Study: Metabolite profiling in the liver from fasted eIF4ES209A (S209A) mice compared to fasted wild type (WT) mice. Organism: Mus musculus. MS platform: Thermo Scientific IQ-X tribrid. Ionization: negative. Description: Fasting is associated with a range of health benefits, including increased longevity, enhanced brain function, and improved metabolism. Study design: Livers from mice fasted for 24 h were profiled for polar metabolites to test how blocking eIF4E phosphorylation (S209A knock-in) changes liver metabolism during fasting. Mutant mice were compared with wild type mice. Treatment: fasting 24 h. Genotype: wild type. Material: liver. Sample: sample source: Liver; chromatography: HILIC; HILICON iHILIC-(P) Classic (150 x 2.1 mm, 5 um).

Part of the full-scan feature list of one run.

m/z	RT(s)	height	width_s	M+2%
114.936	628	1.1e4	128	-
297.065	629	5.1e4	9	-
409.110	629	9.1e3	8	-
304.061	631	1.5e5	9	-
235.046	632	9.7e4	9	-
217.035	632	2.0e4	9	-
625.186	632	1.1e4	13	-
121.029	634	1.1e5	272	-
184.000	634	4.1e4	9	-
140.010	634	1.5e4	9	-
308.057	634	1.2e4	101	-
96.971	634	1.1e4	22	-
203.056	634	9.3e3	17	-
298.033	635	1.4e4	8	-
216.928	635	1.0e4	79	-
157.050	637	2.8e4	277	-
93.019	637	1.4e4	28	-
161.009	637	1.3e4	11	-
240.871	639	3.1e4	13	-
73.029	639	2.8e4	219	-
162.893	639	2.1e4	14	-
159.894	639	1.3e4	14	-
236.870	639	1.1e4	14	-
158.893	639	9.5e3	9	-
96.972	639	9.2e3	65	-
105.936	640	3.5e4	288	-
166.023	640	2.5e4	146	-
238.870	640	2.1e4	13	-
237.871	640	1.8e4	16	-
234.872	640	1.7e4	14	-
107.934	640	1.7e4	285	-
160.893	640	1.4e4	16	-
156.895	640	1.3e4	11	-
239.871	640	1.1e4	13	-
242.873	640	9.7e3	14	-
122.033	640	9.5e3	258	-
84.009	642	3.5e4	282	-
118.951	642	1.5e4	144	-
229.072	642	1.1e4	142	-
153.067	643	1.4e4	14	-
